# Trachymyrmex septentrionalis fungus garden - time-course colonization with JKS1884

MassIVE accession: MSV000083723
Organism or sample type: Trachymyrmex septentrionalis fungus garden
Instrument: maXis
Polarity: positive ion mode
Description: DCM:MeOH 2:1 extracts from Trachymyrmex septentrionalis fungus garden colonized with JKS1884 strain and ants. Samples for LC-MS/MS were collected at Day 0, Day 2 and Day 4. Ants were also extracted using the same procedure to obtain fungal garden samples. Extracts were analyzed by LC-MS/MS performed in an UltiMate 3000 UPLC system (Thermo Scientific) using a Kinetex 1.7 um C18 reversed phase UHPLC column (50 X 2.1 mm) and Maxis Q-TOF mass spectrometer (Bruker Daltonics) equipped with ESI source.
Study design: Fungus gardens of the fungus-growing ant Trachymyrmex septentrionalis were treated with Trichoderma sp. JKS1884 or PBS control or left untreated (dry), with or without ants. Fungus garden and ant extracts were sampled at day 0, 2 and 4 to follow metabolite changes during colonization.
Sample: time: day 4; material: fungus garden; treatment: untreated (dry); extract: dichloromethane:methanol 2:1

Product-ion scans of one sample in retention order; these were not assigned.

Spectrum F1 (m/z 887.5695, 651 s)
194.1613 21
231.1723 17
239.1735 17
266.1694 18
289.0643 23
353.1040 19
353.1705 22
363.1321 20
405.2157 17
459.2047 18
488.2574 20
518.2581 18
575.2462 33
576.2739 27
684.4901 21
827.5444 73
887.5709 1000

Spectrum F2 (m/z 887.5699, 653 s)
119.8956 23
171.0518 31
190.0365 26
283.0179 40
348.2349 26
389.2641 23
489.2540 22
515.2631 30
547.2717 23
575.2611 30
592.2606 23
827.5373 32
855.5473 32
869.7366 23
887.5672 1000

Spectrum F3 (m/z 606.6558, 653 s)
267.2621 169
271.3158 58
282.3187 50
284.3065 94
300.3310 60
326.3382 51
326.3678 51
328.3514 71
350.3752 60
365.1522 58
454.5054 57
591.6501 51
604.4355 82
604.6805 51
606.6546 1000

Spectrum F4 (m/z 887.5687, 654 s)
114.0936 27
215.1204 37
233.1948 35
275.1234 34
283.0121 45
312.2606 29
384.9590 28
404.1779 26
447.3482 29
543.2518 26
575.2548 28
593.2838 40
755.6091 29
783.5609 27
827.5583 55
828.5280 35
828.7257 27
887.5652 1000

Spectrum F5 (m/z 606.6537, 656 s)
96.0892 49
112.0507 43
113.1363 47
207.0953 43
267.2727 48
282.3190 72
284.3185 87
296.3301 106
323.3304 85
328.3484 52
342.3859 48
356.3935 40
563.5195 44
590.6591 60
604.3834 46
604.6306 58
606.6519 1000

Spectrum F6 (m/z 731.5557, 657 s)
95.0946 47
97.1067 50
101.0696 52
123.0824 62
157.1046 47
184.0757 84
187.1471 68
207.1011 57
254.1588 53
258.1791 50
301.2576 50
321.2394 105
433.3061 1000
434.3096 445
435.3127 45
686.4535 71
729.5533 72
731.5574 305

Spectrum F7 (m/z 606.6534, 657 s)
147.1155 330
202.0426 345
236.0582 325
251.0614 305
282.3196 695
284.2675 384
296.3295 414
308.2847 320
323.3322 1000
326.3786 350
340.3881 522
352.1403 281
352.3880 369
370.4158 389
401.2812 335
464.3436 296
467.2195 409
521.5779 320

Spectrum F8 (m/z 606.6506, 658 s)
109.1036 64
265.2542 63
267.0814 95
282.2772 77
300.3320 82
321.3090 69
323.3204 92
328.3538 69
352.3602 62
353.2381 72
395.3696 59
547.4179 67
591.6517 64
603.4031 67
603.4478 113
604.4402 84
604.6455 88
606.6583 1000

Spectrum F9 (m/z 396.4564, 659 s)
144.1723 83
149.0129 57
196.1017 43
215.0141 43
229.0390 38
284.3367 49
335.1947 41
338.3727 37
352.2791 67
394.2285 65
394.4046 40
396.4546 1000

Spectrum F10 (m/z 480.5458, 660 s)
100.0352 59
143.1238 41
186.2205 41
191.0049 44
208.1057 39
243.1048 54
253.0563 52
273.1713 43
288.1169 44
296.3272 49
351.1853 39
366.4146 40
370.3841 42
432.9393 44
439.9524 63
478.5051 57
480.5484 1000

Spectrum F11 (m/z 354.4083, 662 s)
282.3124 37
300.3253 294
301.3291 24
354.4076 1000

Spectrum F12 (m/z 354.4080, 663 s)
268.2924 6
282.3168 32
300.3245 284
301.3292 30
354.4081 1000

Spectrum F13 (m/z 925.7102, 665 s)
317.2113 147
335.2159 224
461.3612 142
501.3606 157
613.4758 278
614.4872 180
631.4801 139
651.4465 143
672.4982 261
683.2755 140
756.5878 208
796.6154 151
837.6200 1000
838.6227 424
839.6348 153
907.7029 255
908.7170 307
925.7091 516

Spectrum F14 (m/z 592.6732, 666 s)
102.1309 8
137.0577 10
161.1348 9
270.3097 12
272.2933 11
282.3236 14
284.3313 27
298.3094 18
310.3433 9
326.3454 10
340.3987 13
356.3873 68
357.3869 18
369.1091 11
477.2459 11
589.4037 17
590.6605 95
592.6737 1000

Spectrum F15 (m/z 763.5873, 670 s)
111.1189 149
131.0873 112
157.1003 71
175.1086 148
191.0686 122
247.1270 212
317.2117 91
317.2812 103
335.2194 267
393.3531 79
411.3620 139
435.3638 83
451.3551 1000
452.3597 474
523.3766 161
675.4950 316
676.5026 152
763.5806 95

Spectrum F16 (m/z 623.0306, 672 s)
204.9705 106
284.3260 116
300.3230 541
301.3388 109
331.9515 258
349.9688 141
393.9720 298
413.9738 192
415.9736 247
455.9793 245
476.0041 299
477.9977 209
540.0054 1000
558.0228 248
604.6389 107
620.6436 152
620.7061 389
623.0328 859

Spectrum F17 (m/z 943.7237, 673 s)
195.0653 143
240.0600 154
265.1412 146
335.2176 143
377.2698 274
449.2858 159
461.3521 165
505.2751 137
519.3674 146
575.3818 139
587.3860 170
683.4874 175
701.4946 241
838.6216 218
855.6336 1000
856.6392 485
857.6400 245
943.7230 265

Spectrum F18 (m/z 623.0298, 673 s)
125.9939 114
289.9454 196
300.3230 461
301.3284 130
391.9679 118
393.9746 168
413.9719 187
415.9716 189
455.9924 234
475.9933 343
477.9866 262
540.0046 1000
541.0059 262
558.0157 199
558.0350 213
620.7061 233
621.4230 141
623.0359 850

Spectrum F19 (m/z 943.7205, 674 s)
181.0500 186
240.0614 341
335.2150 222
377.2620 338
391.2818 202
449.2831 228
461.3564 770
462.3635 201
505.2695 293
505.3490 265
600.3932 183
683.4819 219
684.4924 328
701.5006 323
702.4996 252
855.6345 1000
856.6360 762
943.7300 351

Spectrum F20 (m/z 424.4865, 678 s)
114.1347 64
135.9705 55
163.1556 100
165.0893 70
175.1519 56
256.2996 77
284.3286 109
338.3783 58
340.3932 82
352.4057 55
381.2245 63
408.4540 116
422.2065 63
422.4824 78
424.4861 1000

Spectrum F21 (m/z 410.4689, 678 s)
154.9963 53
158.1973 62
183.9951 47
265.0502 61
277.1446 47
293.1770 53
312.3626 47
348.3394 59
352.3909 162
353.3932 111
354.4062 69
356.3812 59
391.1926 58
394.3940 52
394.4373 132
395.4527 81
408.4122 103
410.4684 1000

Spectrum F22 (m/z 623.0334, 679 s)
300.3283 488
301.3275 211
311.9481 136
333.9502 170
351.9658 175
365.2299 143
393.9693 288
413.9794 210
415.9712 243
416.9465 189
455.9849 285
477.9911 386
540.0046 1000
558.0153 310
559.0106 127
620.7016 444
621.4338 198
623.0244 767

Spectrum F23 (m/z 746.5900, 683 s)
97.0681 44
109.1010 54
124.0807 50
184.0718 46
197.0745 44
205.1068 44
251.1232 68
277.1817 55
302.1740 53
317.1313 51
317.2209 54
353.2259 73
560.4138 53
632.5122 51
678.6002 1000
679.6004 518
680.6131 201
700.5990 60

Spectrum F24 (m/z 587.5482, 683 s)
163.1475 20
205.1208 20
221.1907 20
338.3391 20
418.4489 20
587.5466 1000

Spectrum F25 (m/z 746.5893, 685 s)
109.1040 54
219.0714 56
254.1600 60
317.2047 50
333.2054 61
339.2441 53
353.2381 70
367.2239 53
411.3628 50
490.3866 53
579.4550 65
608.4974 53
678.6011 1000
679.6088 544
680.6286 152
700.5880 55
701.5820 53
732.5747 55

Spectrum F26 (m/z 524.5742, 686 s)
115.9477 63
267.2644 52
268.2535 46
268.2962 550
269.3066 158
270.2700 54
272.2981 95
296.3319 552
297.3402 140
328.3788 66
329.3556 48
338.3770 65
479.4927 50
506.5624 125
507.5358 62
521.5410 67
522.5941 1000
524.5704 665

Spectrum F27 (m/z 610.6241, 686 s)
111.1029 69
281.2956 316
282.2765 959
283.2766 73
284.2901 86
297.3369 82
298.3083 71
299.3047 710
309.3245 212
310.3077 1000
311.3178 298
327.3365 355
328.3395 176
328.3799 74
352.3916 79
356.3801 133
607.6558 205
608.6661 648

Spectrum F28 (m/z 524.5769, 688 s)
109.1002 57
179.1057 76
213.2450 82
237.1113 69
239.2471 55
268.2968 411
282.3048 57
296.3339 447
298.3386 77
300.3232 124
302.3362 57
329.3619 55
353.4042 67
410.0645 60
506.5564 147
522.4038 68
522.5961 1000
524.5714 807

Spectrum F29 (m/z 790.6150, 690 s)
120.9890 76
146.0209 27
175.0788 28
182.0726 21
184.0708 115
251.1237 25
261.1573 23
278.2242 33
299.2414 20
398.2811 22
402.2564 28
420.2672 317
421.2700 111
722.6246 1000
723.6262 409
724.5609 25
724.6345 111
725.6046 25

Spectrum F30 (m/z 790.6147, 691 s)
120.9858 40
146.0222 27
149.1392 25
185.0778 28
337.2877 22
402.2528 22
420.2690 259
421.2693 67
421.3899 21
422.2777 22
423.2823 21
722.6259 1000
723.6285 446
724.6211 97

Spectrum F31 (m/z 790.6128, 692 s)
95.0918 30
146.0204 29
184.0735 24
420.2670 213
421.2711 89
422.2868 28
722.5471 42
722.6268 1000
723.5496 28
723.6312 403
724.6211 104
725.6303 30

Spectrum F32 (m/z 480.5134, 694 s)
95.0936 617
109.1060 548
135.9738 600
158.1525 539
170.0549 660
172.1677 643
228.2319 565
229.2350 504
240.2309 678
256.2953 730
282.3035 557
284.2965 930
324.3158 565
328.3687 1000
352.3865 513
354.4284 557
356.3891 635
357.3954 582

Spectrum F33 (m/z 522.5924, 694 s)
99.0736 57
115.9567 46
135.9783 52
161.0181 62
212.2333 48
229.0415 50
268.3002 200
270.3129 47
282.3357 57
284.3344 53
296.3294 314
328.3534 61
356.3683 44
477.8145 53
480.5108 85
505.3394 48
507.5709 98
522.5949 1000

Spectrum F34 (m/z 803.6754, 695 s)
195.0887 18
199.1476 13
207.1072 14
227.0572 14
238.0299 16
377.1712 14
465.3268 16
525.3587 16
623.5247 13
803.6703 1000

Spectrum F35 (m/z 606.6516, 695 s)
127.1296 56
155.1063 62
181.0813 91
232.0541 60
268.2749 63
296.2992 95
310.3203 58
312.3216 52
322.3380 58
323.3310 138
324.3348 55
329.3697 62
340.3871 60
356.3888 76
357.3981 56
604.5537 56
604.6500 70
606.6561 1000

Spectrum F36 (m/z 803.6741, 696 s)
158.9886 12
181.0759 13
212.0235 13
224.0416 12
245.1171 18
267.0862 12
279.1573 16
353.2462 12
354.3861 12
443.1986 14
468.2602 15
482.3172 11
489.3607 12
545.2632 14
663.4423 11
673.4623 13
801.2764 11
803.6726 1000

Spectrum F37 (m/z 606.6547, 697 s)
159.1147 51
219.0924 56
251.1290 42
268.2691 59
284.2861 63
284.3306 49
285.3322 40
310.3158 43
321.2971 49
323.3285 66
324.3297 63
328.3534 81
338.3697 45
352.4006 70
411.4383 55
591.6707 74
604.6744 79
606.6556 1000

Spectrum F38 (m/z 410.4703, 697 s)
147.0158 66
223.0889 52
240.2727 67
284.2424 61
284.3248 53
326.3846 52
352.3938 173
394.4386 172
408.4688 86
410.4702 1000

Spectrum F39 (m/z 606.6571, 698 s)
233.1215 64
268.2701 88
281.3022 62
282.2677 53
282.3024 56
284.2946 120
296.3398 107
300.3250 77
310.3097 84
323.3098 64
326.3759 85
328.3668 111
329.3281 66
333.1801 57
604.4487 87
604.5088 80
604.6581 81
606.6555 1000

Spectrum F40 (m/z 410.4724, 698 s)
106.0734 61
147.0859 62
159.1991 59
220.0930 68
233.2253 69
237.1033 49
268.1004 53
270.3183 54
284.3304 79
344.2324 64
352.3875 97
361.2308 59
368.3831 60
394.4404 240
408.4266 85
410.4671 1000

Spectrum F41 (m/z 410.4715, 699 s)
100.1174 58
291.1115 52
352.3938 165
353.3946 112
389.9736 68
394.4443 129
408.3595 50
410.4706 1000

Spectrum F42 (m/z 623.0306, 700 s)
225.1012 120
268.9894 202
282.3110 99
284.3286 116
297.3227 95
300.3258 685
301.3330 158
331.9478 100
393.9654 90
413.9734 176
457.9842 199
476.0037 162
477.9870 248
540.0042 903
558.0198 403
564.6444 101
620.7048 487
623.0284 1000

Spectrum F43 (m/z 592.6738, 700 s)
123.0430 7
193.0867 7
211.0900 8
221.1259 9
256.2604 9
282.3161 14
284.2960 14
284.3279 27
298.3089 9
301.3459 7
310.3108 12
339.4005 7
356.3912 74
357.3913 13
422.4667 7
488.9355 7
590.6583 98
592.6729 1000

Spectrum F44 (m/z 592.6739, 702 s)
129.1263 9
156.0796 7
212.2436 9
254.2993 7
284.3307 27
285.3307 12
295.2847 7
307.1646 7
310.3013 7
319.1158 7
338.3731 8
340.3878 12
356.3888 102
362.2968 8
589.3757 11
589.6615 8
590.6620 91
592.6731 1000

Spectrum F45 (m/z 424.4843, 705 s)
124.0432 81
173.0551 55
189.0048 60
216.1295 56
254.2864 78
301.1358 61
379.9738 56
408.4427 61
422.4643 136
424.4865 1000

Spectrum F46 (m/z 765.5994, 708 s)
95.0879 171
157.0995 134
191.0659 427
195.1045 126
205.0805 142
299.2784 132
317.2829 198
337.2324 197
411.3459 155
451.3489 1000
452.3584 506
453.3640 112
467.3551 136
511.3688 134
523.3739 199
524.3789 125
537.3949 145
734.5830 118

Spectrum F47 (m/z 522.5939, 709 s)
254.2853 47
268.2963 144
269.3216 44
270.3168 64
271.3215 43
272.2938 80
282.3049 53
296.3261 155
297.3157 35
298.3097 35
299.0060 36
352.4015 39
399.2081 38
506.5611 70
520.5712 40
522.5944 1000

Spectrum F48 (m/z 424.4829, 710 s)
172.2101 102
185.0094 56
187.0073 56
283.3040 56
284.3242 95
408.4485 82
422.4584 131
424.4835 1000

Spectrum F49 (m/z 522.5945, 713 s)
116.0723 51
131.0882 44
133.9763 41
188.9939 41
199.0521 45
241.2574 53
266.2427 52
268.2987 344
270.3163 98
272.2904 51
284.3383 97
296.3284 254
300.3289 48
324.3574 39
359.1810 40
506.5775 92
520.3138 63
522.5936 1000

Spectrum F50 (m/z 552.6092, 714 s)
153.0232 36
256.3145 30
267.2621 77
268.2998 52
269.2307 31
279.1503 30
284.3281 48
296.3278 827
297.3279 281
300.3294 71
301.3286 30
324.3606 55
356.3918 337
357.3907 69
534.5906 101
535.5927 50
550.6178 985
552.6038 1000

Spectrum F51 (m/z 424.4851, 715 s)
98.1039 69
149.0178 47
178.1328 62
187.0274 48
200.2330 58
209.0750 48
254.2882 54
283.1436 47
285.3383 70
288.0301 48
322.1507 62
332.1100 50
339.1398 52
356.3939 69
422.3047 49
422.4381 103
422.4722 183
424.4869 1000

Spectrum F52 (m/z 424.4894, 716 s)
96.0543 53
158.9944 59
185.0044 54
212.2339 54
218.0219 56
293.1358 53
341.1356 61
352.3828 81
407.2367 70
422.1992 94
422.4665 219
424.4877 1000

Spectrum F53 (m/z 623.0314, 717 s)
274.9305 156
300.3247 1000
301.3266 209
365.2376 166
393.9684 255
455.9830 181
457.9730 184
475.9947 202
477.9882 512
478.9912 157
540.0023 978
541.0137 284
558.0205 303
559.0137 169
620.6236 142
620.7094 236
620.7429 204
623.0291 929

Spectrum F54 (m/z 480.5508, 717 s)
211.2395 52
233.0346 58
251.1653 55
256.2992 94
286.1254 54
296.3234 54
323.3261 81
328.3549 60
338.3815 74
356.3863 180
379.1646 60
380.4029 57
480.5449 1000

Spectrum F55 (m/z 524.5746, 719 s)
136.1107 60
249.1094 44
254.2829 55
267.2469 45
268.3017 221
271.3074 51
282.3143 46
284.3222 56
296.1516 46
296.3286 319
337.8165 55
425.2653 44
506.5745 179
507.5688 58
521.6100 59
522.5917 1000
524.5737 518

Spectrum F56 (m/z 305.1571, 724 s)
131.0885 25
136.0968 26
212.1964 23
212.2366 51
220.0702 23
303.1435 35
303.2889 33
305.1576 1000

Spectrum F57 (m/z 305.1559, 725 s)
105.0721 22
176.1129 27
209.1525 19
212.2356 21
253.9128 19
303.1429 36
305.1569 1000

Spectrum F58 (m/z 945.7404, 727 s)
177.1263 51
501.3515 111
615.4203 51
630.4375 54
673.4610 126
674.4761 77
685.4672 1000
686.4688 291
687.4700 63
701.4505 94
703.4774 64
797.5928 359
798.5900 69
799.5933 78
815.5967 663
816.6023 358
817.6085 123
945.7360 351

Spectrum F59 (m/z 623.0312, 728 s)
289.9442 78
290.9296 51
331.9545 112
351.9542 69
353.9563 65
393.9677 200
413.9786 145
415.9686 168
455.9853 206
457.9857 85
475.9891 191
477.9882 308
478.9845 73
540.0056 1000
541.0045 105
558.0162 291
620.6981 68
623.0320 948

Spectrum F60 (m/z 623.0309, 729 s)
245.9352 58
269.9376 62
289.9424 91
331.9555 118
351.9600 123
353.9539 59
393.9686 205
395.9684 63
413.9758 158
415.9737 172
455.9887 196
457.9871 71
475.9927 241
477.9873 478
540.0053 988
541.0035 107
558.0170 335
623.0318 1000

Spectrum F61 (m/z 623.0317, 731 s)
289.9429 75
292.9220 43
329.9590 58
331.9533 127
351.9593 103
353.9562 51
393.9692 171
413.9788 178
415.9700 105
455.9865 173
475.9956 183
477.9874 380
478.9915 49
540.0052 963
541.0057 127
558.0176 350
620.7083 46
623.0327 1000

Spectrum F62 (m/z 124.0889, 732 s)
96.0731 49
97.0767 59
107.0662 122
121.0944 121
124.0887 1000

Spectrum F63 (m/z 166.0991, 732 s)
108.0323 26
109.1010 25
121.0763 23
123.0815 41
123.1014 42
124.0899 1000
125.0876 110
136.1070 23
137.1118 23
139.1250 58
145.0786 29
146.0769 26
147.0912 45
148.0869 174
149.0891 20
164.1108 56

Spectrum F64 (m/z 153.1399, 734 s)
96.0846 178
97.0810 61
108.0721 54
111.0910 106
113.1145 94
123.0394 68
123.0962 60
125.1099 59
134.0666 56
135.0658 85
136.1065 76
137.0892 60
151.1229 59
153.1403 1000

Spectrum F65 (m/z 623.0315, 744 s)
289.9429 53
291.9388 39
331.9528 103
351.9596 69
353.9570 46
373.9619 44
393.9706 206
413.9769 138
415.9728 114
455.9872 171
457.9839 42
475.9931 207
477.9890 353
540.0057 1000
541.0082 122
558.0165 310
559.0161 43
623.0317 946

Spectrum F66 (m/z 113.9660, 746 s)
100.9505 529
103.9440 373
108.0725 1000

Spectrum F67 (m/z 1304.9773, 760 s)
622.0357 219
623.0425 57
683.9504 169
684.9764 35
685.9477 82
686.9492 53
701.9606 1000
702.9651 174
703.9564 664
704.9678 108
705.9969 65
711.9534 83
713.9555 89
724.9905 36
739.9649 41
814.7185 35
914.1782 37
1304.9839 262

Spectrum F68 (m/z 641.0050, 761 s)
225.2036 102
232.9279 94
233.9725 91
235.0564 84
250.9435 194
254.8800 83
258.1115 101
310.9860 90
441.8267 94
442.1329 100
483.0956 93
500.6656 98
524.2294 96
582.0277 132
602.0194 1000
603.0437 163
622.0319 278
641.0021 249

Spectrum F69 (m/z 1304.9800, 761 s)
266.9119 40
314.8798 35
622.0278 266
622.0791 75
623.0296 61
683.9404 108
685.9454 51
686.9539 44
701.9662 1000
702.9590 190
703.9601 391
704.9672 134
705.9651 37
711.9432 45
713.9632 104
724.9835 40
1056.1237 46
1304.9847 212

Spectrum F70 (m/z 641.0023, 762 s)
250.9431 291
266.9174 100
306.9486 72
379.8713 70
394.3676 109
442.3567 76
481.1464 84
482.1337 86
503.7111 80
538.0130 169
547.0856 80
548.4130 75
550.7322 88
562.3738 84
600.6767 90
602.0252 1000
603.0148 225
622.0314 129

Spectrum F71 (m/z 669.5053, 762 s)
519.9939 23
540.0066 41
602.0220 129
622.0291 1000
623.0339 169
624.0461 43
648.9995 20
658.0034 26

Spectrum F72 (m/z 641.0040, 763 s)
119.0923 53
177.1050 61
192.9119 51
310.9373 53
389.8448 62
500.8505 51
523.7584 51
523.9166 76
538.0170 85
539.9927 53
542.0032 61
566.7259 57
582.0157 68
587.3399 72
602.0256 1000
603.0211 197
630.9861 51
641.0066 131

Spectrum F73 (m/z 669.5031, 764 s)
540.0017 61
602.0193 130
622.0308 1000
623.0261 141
624.0355 48
641.4974 22
648.9828 25

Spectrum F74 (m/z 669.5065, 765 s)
211.9307 29
283.8837 25
307.9292 21
415.9696 37
477.9792 27
519.9976 52
540.0053 128
602.0159 159
603.0394 43
622.0309 1000
623.0309 264
624.0301 44
627.0573 24
641.0062 49
641.5143 56
